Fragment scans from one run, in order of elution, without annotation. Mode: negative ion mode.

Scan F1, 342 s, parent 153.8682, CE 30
  153.868/100

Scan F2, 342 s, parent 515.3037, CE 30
  57.257/4
  515.304/100

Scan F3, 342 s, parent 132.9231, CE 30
  100.933/22
  115.920/100
  132.923/42

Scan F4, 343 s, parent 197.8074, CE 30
  160.842/25
  162.839/65
  197.808/100

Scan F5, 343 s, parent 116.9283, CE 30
  73.029/1
  99.926/2
  116.928/100

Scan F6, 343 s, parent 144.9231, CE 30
  100.933/100

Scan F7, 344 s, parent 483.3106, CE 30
  78.959/1
  100.933/1
  152.996/3
  154.000/1
  255.232/7
  256.235/2
  256.985/1
  257.239/1
  395.224/1
  396.223/1
  483.311/100

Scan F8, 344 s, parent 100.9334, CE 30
  99.926/1
  100.933/100

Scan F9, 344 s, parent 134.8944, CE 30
  117.918/1
  134.894/100

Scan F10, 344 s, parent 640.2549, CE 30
  100.933/100
  116.929/3
  144.923/59
  355.265/3
  367.260/8
  536.243/7
  580.237/3

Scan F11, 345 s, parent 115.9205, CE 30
  99.926/4
  115.920/100

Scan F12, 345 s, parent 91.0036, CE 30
  44.998/100

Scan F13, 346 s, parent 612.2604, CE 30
  116.928/100

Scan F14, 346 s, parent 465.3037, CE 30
  96.960/8
  465.303/100

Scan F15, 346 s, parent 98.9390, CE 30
  55.019/1
  98.939/100

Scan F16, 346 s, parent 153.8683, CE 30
  153.868/100

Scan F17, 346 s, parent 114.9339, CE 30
  71.013/1
  97.931/1
  99.926/4
  114.934/100

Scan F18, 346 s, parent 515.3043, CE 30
  116.929/1
  162.839/1
  279.233/1
  469.331/1
  515.303/100

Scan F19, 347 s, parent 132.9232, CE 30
  100.933/23
  115.920/100
  132.923/40

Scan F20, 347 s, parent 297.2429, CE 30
  297.154/1
  297.242/100
  297.313/1
  297.331/1

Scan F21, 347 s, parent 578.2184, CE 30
  78.959/24
  100.933/14
  114.950/6
  141.960/37
  152.996/100
  163.897/13
  164.905/14
  178.884/15
  192.007/8
  194.022/6
  196.895/14
  205.932/19
  220.931/9
  222.934/16
  235.918/13
  236.926/13
  277.954/13
  281.248/41
  429.147/10
  435.251/19
  437.198/10
  476.277/12
  485.174/10
  501.171/32
  518.174/31
  542.198/38
  560.211/12
  578.217/25

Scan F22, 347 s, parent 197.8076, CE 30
  160.842/24
  162.839/62
  197.808/100

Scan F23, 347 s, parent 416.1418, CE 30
  99.926/6
  103.912/5
  118.900/10
  119.907/15
  135.902/7
  334.159/4
  350.155/6
  360.137/7
  362.154/28
  378.148/10
  380.165/100
  396.160/35
  416.142/8

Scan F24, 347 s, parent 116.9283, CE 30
  99.926/1
  116.928/100

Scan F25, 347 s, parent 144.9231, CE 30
  100.933/100

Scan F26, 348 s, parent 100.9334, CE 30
  99.926/1
  100.933/100

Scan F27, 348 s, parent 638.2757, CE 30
  116.928/100

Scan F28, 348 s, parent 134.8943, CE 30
  134.866/2
  134.894/100
  134.921/1

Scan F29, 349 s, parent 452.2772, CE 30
  196.038/10
  255.232/100
  407.278/9
  452.278/11

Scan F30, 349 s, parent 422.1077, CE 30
  125.873/84
  183.878/9
  196.886/9
  211.910/3
  224.917/3
  238.932/4
  239.942/3
  252.949/8
  253.956/3
  306.996/5
  308.003/34
  321.011/8
  335.025/3
  386.132/5
  392.096/3
  422.107/100

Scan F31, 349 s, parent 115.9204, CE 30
  99.926/4
  115.920/100

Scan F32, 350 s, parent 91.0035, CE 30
  44.998/100

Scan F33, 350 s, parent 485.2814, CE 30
  53.921/4
  411.350/1
  485.279/100

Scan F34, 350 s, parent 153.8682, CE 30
  153.835/1
  153.868/100
  153.901/1

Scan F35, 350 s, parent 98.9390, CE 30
  55.019/1
  98.939/100

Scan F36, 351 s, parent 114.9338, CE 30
  97.931/2
  99.926/4
  114.934/100

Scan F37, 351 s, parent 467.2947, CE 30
  51.924/8
  96.960/19
  98.956/15
  101.061/5
  152.995/9
  196.038/11
  214.048/3
  269.248/51
  270.251/100
  365.342/6
  383.351/10
  409.234/4

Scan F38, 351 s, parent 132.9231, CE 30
  100.933/23
  115.920/100
  116.920/4
  132.923/42

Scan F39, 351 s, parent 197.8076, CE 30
  160.842/23
  162.839/63
  197.807/100

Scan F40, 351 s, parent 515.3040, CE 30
  96.960/1
  100.933/1
  279.232/2
  465.320/1
  466.331/1
  469.122/1
  515.303/100

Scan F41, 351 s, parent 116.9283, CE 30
  99.926/1
  116.928/100

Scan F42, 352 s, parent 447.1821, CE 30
  80.965/24
  92.113/3
  310.806/3
  347.258/56
  365.268/24
  367.180/7
  393.131/6
  393.194/100

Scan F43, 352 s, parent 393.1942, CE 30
  99.925/1
  100.933/1
  114.020/1
  116.928/2
  313.125/1
  357.117/1
  375.125/1
  375.185/1
  375.263/1
  393.194/100

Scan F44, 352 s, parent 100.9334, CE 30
  99.926/1
  100.933/100

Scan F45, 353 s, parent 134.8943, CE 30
  134.868/3
  134.894/100
  134.922/1

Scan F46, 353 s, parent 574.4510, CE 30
  349.275/1
  415.217/1
  500.094/7
  501.097/2
  502.092/5
  503.094/1
  556.446/1
  574.451/100

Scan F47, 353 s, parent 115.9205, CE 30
  99.926/4
  115.920/100

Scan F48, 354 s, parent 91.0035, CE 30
  44.998/100

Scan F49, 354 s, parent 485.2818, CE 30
  53.921/71
  53.926/100
  100.933/17
  423.327/22

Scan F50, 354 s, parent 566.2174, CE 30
  78.959/4
  113.024/4
  116.928/5
  141.960/6
  152.996/17
  180.889/10
  205.931/3
  224.069/9
  269.249/6
  281.248/100
  489.171/5
  506.181/5
  506.323/33
  530.199/5
  566.221/5

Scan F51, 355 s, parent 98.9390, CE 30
  97.931/2
  98.907/1
  98.939/100
  99.008/1

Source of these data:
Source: Mus musculus
Mass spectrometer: Thermo Orbitrap Exploris 120
Run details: extract: 80% methanol-water; time: 8 weeks; dose: 0 mg/kg; material: ileal contents; strain: C57BL/6J; treatment: saline control (gavage)
Study: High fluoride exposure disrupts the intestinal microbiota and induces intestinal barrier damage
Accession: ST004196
